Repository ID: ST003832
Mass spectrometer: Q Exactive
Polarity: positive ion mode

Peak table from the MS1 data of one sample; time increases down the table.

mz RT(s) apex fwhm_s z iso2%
331.137 462 2.0e5 24 - -
177.062 462 1.8e5 10 - -
191.102 462 1.7e5 19 - -
202.071 462 1.6e5 15 - -
459.126 462 1.3e5 40 - -
536.165 462 1.1e5 96 - -
246.108 462 7.9e4 30 - -
308.116 462 6.1e4 37 - -
235.129 462 6.0e4 12 - -
147.092 462 6.0e4 37 - -
281.105 462 4.8e4 7 - -
252.009 463 1.2e5 27 - -
193.143 463 6.8e4 54 - -
486.063 463 6.0e4 27 - -
464.081 465 1.8e5 40 - -
130.061 465 6.1e4 28 - -
429.044 465 6.0e4 10 - -
423.105 465 5.4e4 22 - -
116.066 466 1.7e5 13 - -
155.051 466 5.2e4 12 - -
277.089 468 2.9e5 30 - -
402.075 468 2.6e5 15 - -
257.026 468 9.2e4 25 - -
302.135 468 7.6e4 18 - -
304.150 468 6.1e4 28 - -
211.011 469 5.4e5 15 - -
74.096 469 2.5e5 33 - -
127.050 469 1.8e5 18 - -
172.071 469 8.2e4 7 - -
289.115 469 5.8e4 12 - -
417.208 469 4.5e4 9 - -
364.156 471 5.4e5 18 1 -
276.118 471 4.8e5 16 1 -
291.129 471 1.5e5 15 - -
123.040 471 9.6e4 43 - -
363.114 471 8.8e4 12 - -
343.161 471 8.1e4 13 - -
236.014 471 7.9e4 24 - -
345.103 471 6.8e4 12 - -
247.057 471 6.7e4 7 - -
363.152 471 5.5e4 15 - -
126.042 471 4.8e4 9 - -
190.082 472 4.9e5 15 - -
236.064 472 4.0e5 16 - -
296.148 472 3.3e5 15 - -
290.134 472 3.2e5 15 - -
387.122 472 1.1e5 15 - -
400.095 472 1.0e5 16 - -
155.039 472 6.8e4 12 - -
354.129 474 5.1e5 18 1 -
213.123 474 2.4e5 52 - -
230.113 474 2.4e5 19 - -
322.124 474 1.6e5 18 - -
183.076 474 1.1e5 13 - -
548.133 474 7.7e4 10 - -
310.124 474 7.4e4 19 - -
175.035 474 5.8e4 12 - -
393.161 474 5.3e4 12 - -
385.128 475 2.6e5 15 - -
106.086 475 1.6e5 18 - -
136.062 475 1.1e5 63 - -
488.141 475 6.5e4 16 - -
158.081 475 5.6e4 39 - -
163.075 475 5.5e4 43 - -
71.068 475 4.9e4 34 - -
135.076 475 4.9e4 13 - -
449.337 475 4.6e4 16 - -
252.107 477 4.1e5 60 - -
379.098 477 1.1e5 22 - -
350.101 477 1.0e5 12 - -
223.100 477 5.3e4 27 - -
338.101 478 3.8e5 12 - -
377.118 478 1.6e5 22 - -
163.108 478 1.5e5 15 - -
255.008 478 6.8e4 25 - -
278.106 478 4.4e4 21 - -
198.089 480 1.2e5 13 - -
230.186 480 1.1e5 36 - -
166.045 480 8.4e4 7 - -
146.081 480 5.5e4 27 - -
344.115 481 2.7e5 12 - -
116.067 481 2.1e5 31 - -
161.056 481 9.8e4 38 - -
188.035 481 9.6e4 10 - -
75.055 481 6.8e4 67 - -
147.055 481 6.7e4 57 - -
193.083 481 5.6e4 6 - -
156.991 481 5.2e4 36 - -
118.077 481 4.9e4 13 - -
117.068 483 2.1e5 22 - -
167.053 483 1.4e5 7 - -
116.037 483 1.3e5 15 - -
592.994 483 1.0e5 13 - -
75.026 483 8.0e4 12 - -
218.988 483 7.8e4 13 - -
194.049 483 7.7e4 12 - -
163.133 483 5.3e4 63 - -
392.059 483 4.6e4 18 - -
116.143 483 4.4e4 27 - -
245.126 484 2.9e5 18 - -
77.027 484 2.1e5 13 - -
74.023 484 2.0e5 13 - -
173.066 484 1.6e5 15 - -
279.046 484 1.6e5 16 - -
171.070 484 1.2e5 12 - -
174.071 484 1.2e5 13 - -
244.129 484 1.2e5 18 - -
156.040 484 1.1e5 13 - -
164.067 484 1.0e5 40 - -
377.140 484 8.9e4 9 - -
301.053 484 8.5e4 12 - -
153.040 484 8.4e4 10 - -
575.967 484 7.5e4 10 - -
107.065 484 7.1e4 13 - -
261.108 484 6.7e4 52 - -
355.233 484 5.4e4 12 - -
231.124 484 4.8e4 49 - -
810.132 486 5.0e5 15 1 28
442.978 486 3.3e5 15 1 -
178.123 486 1.9e5 47 - -
78.036 486 9.2e4 10 - -
383.153 486 6.9e4 9 - -
832.111 486 5.9e4 7 - -
231.144 486 4.5e4 13 - -
130.159 487 1.3e5 88 - -
136.112 487 1.1e5 101 - -
229.043 487 8.7e4 24 - -
312.996 487 8.4e4 15 - -
272.134 487 8.2e4 19 - -
374.165 487 6.0e4 21 - -
409.125 487 5.8e4 15 - -
274.092 487 5.8e4 9 - -
199.071 487 5.6e4 16 - -
225.048 489 6.4e4 7 - -
316.063 489 5.2e4 15 - -
376.084 490 5.0e5 54 - -
789.617 490 8.3e4 35 - -
406.131 490 7.5e4 9 - -
367.094 490 7.4e4 12 - -
255.107 490 7.2e4 16 - -
173.081 490 6.4e4 22 - -
359.108 490 6.1e4 27 - -
145.100 492 5.1e5 30 - -
167.045 492 4.7e5 13 - -
191.105 492 2.5e5 13 - -
236.150 492 2.1e5 12 - -
414.104 492 1.8e5 25 - -
168.077 492 1.2e5 12 - -
280.115 492 1.2e5 10 - -
177.088 492 9.0e4 16 - -
362.071 492 8.7e4 18 - -
347.088 492 7.8e4 6 - -
342.102 492 6.2e4 9 - -
336.073 492 5.8e4 6 - -
102.128 493 4.7e5 49 - -
137.035 493 3.4e5 13 - -
158.154 493 2.6e5 84 - -
216.050 493 2.0e5 10 - -
462.141 493 1.1e5 12 - -
292.066 493 8.8e4 19 - -
287.134 493 5.9e4 7 - -
361.207 495 1.4e5 16 - -
138.079 495 1.2e5 12 - -
472.168 495 1.2e5 12 - -
279.118 495 9.3e4 13 - -
423.182 495 7.1e4 24 - -
204.106 495 6.7e4 7 - -
277.199 495 5.9e4 15 - -
156.066 495 5.0e4 49 - -
214.071 496 3.1e5 13 - -
366.139 496 2.8e5 34 - -
336.092 496 2.5e5 16 - -
321.092 496 1.8e5 23 - -
326.088 496 1.7e5 15 - -
147.076 496 1.4e5 31 - -
259.092 496 1.3e5 23 - -
384.150 496 1.2e5 21 - -
379.117 496 9.8e4 13 - -
428.119 496 9.5e4 27 - -
438.158 496 9.5e4 7 - -
140.071 496 8.9e4 12 - -
171.029 496 8.6e4 15 - -
122.081 496 7.6e4 15 - -
361.123 496 7.3e4 16 - -
297.039 496 7.1e4 10 - -
401.128 496 6.9e4 12 - -
196.022 496 6.7e4 31 - -
215.102 496 6.6e4 21 - -
373.123 496 5.9e4 18 - -
203.056 496 5.6e4 10 - -
151.097 496 5.3e4 10 - -
245.113 498 3.7e5 22 - -
98.984 498 3.6e5 12 - -
413.062 498 3.4e5 15 - -
232.081 498 3.3e5 32 - -
279.070 498 2.9e5 22 - -
344.090 498 2.5e5 13 - -
294.081 498 2.5e5 22 - -
366.115 498 2.4e5 13 - -
186.076 498 2.3e5 19 - -
276.071 498 2.1e5 34 - -
178.071 498 2.1e5 15 - -
191.106 498 2.0e5 7 - -
220.081 498 1.7e5 50 - -
319.124 498 1.5e5 16 - -
340.104 498 1.3e5 9 - -
390.083 498 1.0e5 12 - -
407.039 498 9.8e4 6 - -
72.044 498 7.6e4 25 - -
317.097 498 6.7e4 13 - -
324.092 498 6.7e4 12 - -
238.092 498 6.4e4 31 - -
273.107 498 6.3e4 10 - -
391.080 499 4.1e5 12 - -
227.102 499 4.0e5 22 - -
305.110 499 2.9e5 10 - -
295.050 499 2.7e5 12 - -
248.076 499 2.5e5 29 - -
438.100 499 2.3e5 12 - -
224.076 499 2.1e5 44 - -
472.239 499 1.7e5 13 - -
441.118 499 1.6e5 15 - -
411.104 499 1.5e5 12 - -
216.086 499 1.5e5 25 - -
119.034 499 1.3e5 21 - -
285.013 499 1.2e5 10 - -
376.134 499 1.1e5 25 - -
458.076 499 1.1e5 7 - -
213.015 499 1.0e5 6 - -
455.046 499 9.4e4 7 - -
352.054 499 8.7e4 7 - -
334.982 499 8.5e4 10 - -
155.010 499 7.4e4 7 - -
221.056 499 7.1e4 7 - -
339.120 499 6.6e4 10 - -
450.090 499 6.5e4 6 - -
125.035 499 5.5e4 10 - -
101.023 499 5.2e4 13 - -
315.118 499 5.1e4 7 - -
145.061 499 5.0e4 34 - -
281.067 501 5.1e5 13 - -
332.063 501 5.0e5 13 - -
390.095 501 4.7e5 15 1 -
400.125 501 4.6e5 21 - -
319.009 501 4.4e5 12 - -
278.086 501 4.0e5 29 - -
442.116 501 3.2e5 12 - -
337.019 501 2.8e5 13 - -
349.087 501 2.7e5 23 - -
328.087 501 2.3e5 10 - -
284.294 501 1.9e5 26 - -
202.071 501 1.9e5 16 - -
488.070 501 1.9e5 10 - -
235.062 501 1.8e5 13 - -
263.057 501 1.6e5 15 - -
188.055 501 1.5e5 29 - -
399.128 501 1.4e5 15 - -
471.127 501 1.4e5 21 - -
336.075 501 1.3e5 19 - -
382.115 501 1.3e5 13 - -
291.082 501 1.3e5 26 - -
786.599 501 1.2e5 26 1 -
280.070 501 1.2e5 12 - -
356.117 501 1.0e5 13 - -
160.060 501 9.6e4 31 - -
412.065 501 9.4e4 7 - -
159.026 501 9.4e4 6 - -
154.071 501 9.0e4 6 - -
129.035 501 8.9e4 7 - -
260.076 501 8.9e4 32 - -
463.031 501 8.8e4 7 - -
410.041 501 8.2e4 9 - -
364.123 501 7.9e4 18 - -
142.050 501 7.7e4 23 - -
369.094 501 7.5e4 7 - -
132.029 501 7.2e4 7 - -
113.107 501 5.9e4 59 - -
142.086 501 5.9e4 24 - -
246.108 501 5.8e4 12 - -
244.118 501 4.9e4 13 - -
239.066 502 2.7e5 10 - -
496.142 502 1.8e5 19 - -
471.112 502 1.5e5 12 - -
226.180 502 1.5e5 102 - -
261.071 502 1.2e5 23 - -
311.028 502 6.5e4 9 - -
326.124 502 5.6e4 13 - -
319.022 504 5.8e5 18 1 -
302.052 504 5.2e5 19 - -
235.092 504 4.2e5 15 - -
333.092 504 2.5e5 15 - -
447.072 504 2.3e5 18 - -
244.081 504 1.9e5 28 - -
446.075 504 1.1e5 13 - -
217.070 504 9.6e4 25 - -
463.046 504 6.6e4 13 - -
266.087 505 1.7e5 28 - -
190.071 505 1.3e5 15 - -
298.076 505 9.8e4 12 - -
200.017 506 1.8e5 28 - -
318.026 506 1.6e5 18 - -
332.074 506 1.6e5 13 - -
189.196 508 5.2e5 29 - -
206.066 508 3.9e5 29 - -
325.031 508 2.4e5 23 - -
297.069 508 2.4e5 16 - -
194.102 508 2.1e5 28 - -
308.090 508 1.9e5 19 - -
346.124 508 1.8e5 12 - -
230.006 508 1.7e5 12 - -
364.098 508 1.5e5 15 - -
126.019 508 1.2e5 23 - -
339.103 508 8.2e4 37 - -
342.059 509 5.8e5 9 - -
233.076 509 5.7e5 28 - -
322.106 509 2.7e5 10 - -
225.090 509 2.2e5 21 - -
213.094 509 2.2e5 31 - -
233.113 509 1.9e5 38 - -
291.068 509 1.9e5 7 - -
358.033 509 1.8e5 9 - -
301.052 509 1.6e5 10 - -
263.087 509 1.6e5 18 - -
376.065 509 1.5e5 10 - -
201.016 509 1.3e5 10 - -
153.066 509 1.2e5 23 - -
358.054 509 1.1e5 6 - -
464.081 509 1.1e5 13 - -
267.118 509 1.1e5 10 - -
128.143 509 1.1e5 37 - -
511.121 509 1.0e5 9 - -
260.171 509 1.0e5 15 - -
236.113 509 9.8e4 13 - -
381.094 509 9.1e4 12 - -
276.119 509 8.4e4 21 - -
178.035 511 5.6e5 25 - -
320.077 511 5.5e5 12 - -
202.035 511 5.3e5 12 - -
277.102 511 5.3e5 49 - -
231.097 511 5.0e5 15 - -
268.102 511 4.1e5 22 - -
130.050 511 3.9e5 26 - -
401.213 511 3.7e5 19 - -
215.066 511 3.6e5 21 - -
213.048 511 3.6e5 12 - -
194.085 511 3.4e5 31 - -
393.049 511 3.3e5 13 - -
180.050 511 3.2e5 9 - -
307.081 511 2.9e5 9 - -
117.113 511 2.9e5 15 - -
295.113 511 2.8e5 18 - -
166.090 511 2.7e5 18 - -
190.082 511 2.7e5 18 - -
276.195 511 2.5e5 41 - -
262.103 511 2.3e5 15 - -
233.026 511 2.2e5 9 - -
164.055 511 2.1e5 22 - -
175.024 511 2.0e5 9 - -
153.090 511 1.8e5 18 - -
115.039 511 1.7e5 10 - -
250.051 511 1.6e5 40 - -
122.070 511 1.6e5 13 - -
312.037 511 1.6e5 9 - -
407.081 511 1.6e5 10 - -
341.063 511 1.5e5 9 - -
331.077 511 1.5e5 16 - -
410.129 511 1.4e5 34 - -
200.055 511 1.4e5 19 - -
439.136 511 1.2e5 6 - -
252.071 511 1.2e5 13 - -
218.066 511 1.2e5 10 - -
306.081 511 1.2e5 31 - -
330.129 511 1.1e5 21 - -
359.038 511 1.0e5 7 - -
273.070 511 1.0e5 15 - -
228.099 511 9.2e4 43 - -
257.026 511 9.0e4 12 - -
309.109 511 8.5e4 7 - -
315.081 511 7.2e4 28 - -
239.139 512 5.9e5 31 1 -
265.103 512 5.9e5 22 - -
158.045 512 5.5e5 9 - -
128.034 512 4.7e5 9 - -
290.055 512 3.9e5 9 - -
261.060 512 3.5e5 25 - -
229.082 512 3.1e5 12 - -
84.044 512 3.0e5 21 - -
442.059 512 2.7e5 12 - -
319.063 512 2.7e5 12 - -
283.049 512 2.3e5 12 - -
293.084 512 2.3e5 10 - -
157.013 512 2.2e5 12 - -
248.016 512 2.0e5 10 - -
111.008 512 1.8e5 15 - -
354.083 512 1.7e5 29 - -
159.040 512 1.7e5 9 - -
181.037 512 1.7e5 9 - -
79.450 512 1.6e5 10 - -
327.079 512 1.5e5 13 - -
373.207 512 1.4e5 12 - -
